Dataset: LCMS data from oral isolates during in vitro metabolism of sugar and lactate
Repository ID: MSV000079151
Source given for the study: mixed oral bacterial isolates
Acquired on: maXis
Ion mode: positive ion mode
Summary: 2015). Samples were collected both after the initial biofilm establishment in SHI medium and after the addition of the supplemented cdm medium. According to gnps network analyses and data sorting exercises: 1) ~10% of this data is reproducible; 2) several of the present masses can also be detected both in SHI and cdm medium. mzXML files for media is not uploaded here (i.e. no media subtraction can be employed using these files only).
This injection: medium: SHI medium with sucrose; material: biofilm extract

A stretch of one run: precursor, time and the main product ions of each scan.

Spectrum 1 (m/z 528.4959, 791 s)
{528.4957, 1000}, {526.4797, 204}, {525.4265, 134}, {488.7753, 193}, {360.1613, 134}, {327.3018, 173}, {326.3049, 357}, {284.2658, 377}, {283.2632, 686}, {270.2431, 197}
{250.2545, 181}, {242.2472, 195}, {239.2247, 139}, {129.0633, 134}

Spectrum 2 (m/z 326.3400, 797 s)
{326.3388, 1000}, {291.2588, 133}, {285.1978, 107}, {284.9053, 105}, {284.2955, 115}, {266.0464, 105}, {261.8967, 116}, {234.9000, 115}, {228.8943, 120}, {223.1000, 111}
{192.8778, 124}, {169.1545, 126}, {137.1303, 155}, {130.1178, 128}

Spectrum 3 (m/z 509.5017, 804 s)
{509.5029, 778}, {489.8077, 250}, {471.7852, 278}, {469.3802, 292}, {310.3081, 252}, {299.3029, 512}, {283.2782, 219}, {282.2770, 1000}, {281.2942, 212}, {271.2733, 314}
{255.2559, 250}, {254.2475, 731}, {253.2602, 257}, {226.2126, 401}

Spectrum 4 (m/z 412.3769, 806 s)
{412.3771, 190}, {410.4236, 160}, {370.3289, 1000}, {353.3152, 154}, {325.3320, 209}, {324.3203, 604}, {265.2688, 196}, {256.2618, 152}, {184.0719, 394}, {175.1523, 179}
{171.0159, 147}, {132.1003, 606}, {124.9979, 154}, {115.1534, 151}

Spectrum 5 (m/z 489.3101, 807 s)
{489.3088, 1000}, {487.3735, 211}, {487.2913, 304}, {433.2458, 677}, {378.1913, 188}, {377.1814, 481}, {321.1217, 912}, {307.3034, 133}, {299.2961, 133}, {265.1893, 139}
{265.0604, 551}, {248.8038, 137}, {190.0119, 160}, {183.2179, 154}

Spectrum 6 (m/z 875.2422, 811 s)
{875.2328, 172}, {577.1229, 179}, {504.1087, 128}, {429.0843, 144}, {415.0324, 156}, {359.0223, 230}, {356.0676, 232}, {355.0672, 1000}, {299.0586, 430}, {285.0143, 173}
{281.0501, 125}, {239.0939, 278}, {221.0849, 153}, {149.0438, 218}

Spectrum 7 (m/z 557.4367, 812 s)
{557.4427, 1000}, {554.4497, 118}, {553.8741, 122}, {539.4341, 120}, {288.0616, 110}, {240.2649, 124}, {240.1077, 120}, {235.0218, 130}, {233.1604, 152}, {225.0400, 110}
{221.1889, 110}, {193.1511, 112}, {185.0439, 130}, {105.0685, 108}

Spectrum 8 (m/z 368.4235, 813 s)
{368.4244, 1000}, {366.3973, 53}, {355.0648, 119}, {350.4156, 50}, {350.3672, 53}, {321.1898, 48}, {285.0101, 86}, {278.7421, 52}, {266.9956, 54}, {260.0304, 58}
{255.0301, 63}, {229.0206, 49}, {219.1743, 50}, {155.0579, 49}

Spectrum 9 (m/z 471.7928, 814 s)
{469.3836, 248}, {464.3028, 58}, {436.3718, 59}, {408.7805, 56}, {391.3074, 70}, {379.3051, 56}, {336.7900, 59}, {298.2672, 110}, {288.2497, 108}, {271.2471, 189}
{270.2403, 1000}, {227.2004, 76}, {130.9649, 62}, {121.0174, 55}

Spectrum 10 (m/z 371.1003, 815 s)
{371.0949, 188}, {369.4289, 581}, {368.4244, 923}, {357.0679, 353}, {356.0673, 337}, {355.0678, 1000}, {286.0099, 255}, {285.0089, 533}, {283.0406, 167}, {266.9947, 225}
{225.0420, 184}, {223.0580, 227}, {207.0317, 237}, {151.9621, 155}

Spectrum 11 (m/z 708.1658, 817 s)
{708.1596, 327}, {705.5830, 327}, {704.5566, 443}, {567.5714, 198}, {566.5438, 351}, {565.5869, 194}, {565.5451, 407}, {564.5397, 1000}, {563.5338, 939}, {495.2727, 198}
{425.4041, 177}, {369.3482, 208}, {308.2935, 249}, {184.0750, 283}

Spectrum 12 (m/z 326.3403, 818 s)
{326.3392, 1000}, {282.2862, 130}, {279.9037, 111}, {263.8878, 111}, {262.8941, 140}, {261.8954, 239}, {261.0410, 97}, {246.9601, 89}, {245.8728, 90}, {243.8889, 362}
{228.8931, 82}, {194.8657, 90}, {192.8686, 149}, {165.1376, 85}

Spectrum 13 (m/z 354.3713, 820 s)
{354.3721, 1000}, {347.9899, 73}, {339.3338, 74}, {338.3355, 65}, {297.1744, 75}, {297.0066, 65}, {284.3221, 139}, {284.2916, 331}, {247.0009, 74}, {206.9884, 88}
{184.0745, 120}, {135.9665, 65}, {116.1067, 74}, {95.0848, 68}

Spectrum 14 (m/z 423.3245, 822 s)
{423.3250, 1000}, {407.2899, 219}, {391.2234, 156}, {390.2129, 244}, {354.6602, 164}, {352.6779, 574}, {272.1113, 166}, {263.0554, 189}, {262.0451, 210}, {248.1113, 160}
{191.1469, 158}, {187.0803, 166}, {161.1338, 168}, {147.1176, 198}

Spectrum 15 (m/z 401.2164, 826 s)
{401.2154, 108}, {390.2112, 145}, {389.7079, 242}, {360.1918, 209}, {355.1789, 147}, {354.6779, 138}, {354.1829, 198}, {353.6768, 548}, {353.1784, 363}, {352.6786, 1000}
{278.0799, 184}, {271.1095, 142}, {262.0503, 141}, {184.0707, 108}

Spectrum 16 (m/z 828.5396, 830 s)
{552.3377, 95}, {495.2676, 135}, {439.1917, 65}, {355.0676, 62}, {299.0692, 80}, {184.0684, 104}, {169.0929, 64}, {167.0962, 152}, {166.0967, 1000}, {165.1151, 76}
{148.0907, 63}, {125.0678, 63}, {124.0844, 114}, {115.0811, 61}

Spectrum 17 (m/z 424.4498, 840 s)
{424.4507, 1000}, {403.2345, 58}, {389.7091, 65}, {353.6907, 76}, {300.0602, 63}, {257.2676, 111}, {256.2647, 289}, {239.2371, 61}, {184.9955, 59}, {174.1445, 56}
{160.9825, 61}, {125.1349, 60}, {111.0796, 67}, {95.0830, 56}

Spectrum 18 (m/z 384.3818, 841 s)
{384.3814, 1000}, {382.3990, 140}, {366.3696, 277}, {349.3508, 159}, {328.9996, 131}, {250.0503, 146}, {188.1531, 127}, {171.1615, 159}, {168.9813, 140}, {139.1114, 138}
{137.1326, 133}, {135.1195, 144}, {133.0502, 133}, {107.0975, 133}

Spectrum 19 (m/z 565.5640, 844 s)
{565.5698, 579}, {547.5187, 140}, {518.9852, 133}, {311.3110, 166}, {310.3093, 703}, {309.3216, 294}, {296.2877, 145}, {283.2819, 223}, {282.2778, 1000}, {281.2947, 338}
{264.2695, 159}, {252.2680, 135}, {151.1497, 133}, {141.0878, 129}

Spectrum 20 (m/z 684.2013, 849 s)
{684.2028, 1000}, {430.0863, 277}, {429.0890, 808}, {360.0294, 518}, {359.0266, 687}, {355.0695, 304}, {341.0159, 378}, {299.0589, 360}, {285.0112, 261}, {239.0944, 273}
{221.0822, 392}, {167.0555, 255}, {149.0461, 281}, {147.0641, 378}

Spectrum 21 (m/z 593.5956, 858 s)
{593.6033, 699}, {591.5035, 239}, {576.5001, 214}, {356.0736, 221}, {355.0647, 214}, {337.2680, 384}, {313.2729, 533}, {310.3091, 1000}, {309.3253, 221}, {299.0603, 320}
{298.0834, 333}, {281.0477, 258}, {266.2762, 195}, {137.1350, 195}

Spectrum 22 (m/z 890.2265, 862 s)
{431.0861, 438}, {430.0868, 351}, {429.0862, 777}, {369.1186, 222}, {359.0239, 376}, {357.0659, 431}, {356.0684, 290}, {355.0671, 1000}, {344.9737, 199}, {299.0594, 486}
{285.0106, 365}, {239.0932, 416}, {207.0310, 295}, {149.0431, 312}

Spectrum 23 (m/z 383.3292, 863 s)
{383.3286, 1000}, {339.3562, 91}, {267.1436, 91}, {226.1659, 110}, {195.0679, 99}, {189.1171, 88}, {161.0910, 88}, {159.1154, 88}, {154.9665, 96}, {145.0993, 95}
{133.1020, 96}, {116.9738, 98}, {109.0992, 96}, {107.0873, 93}
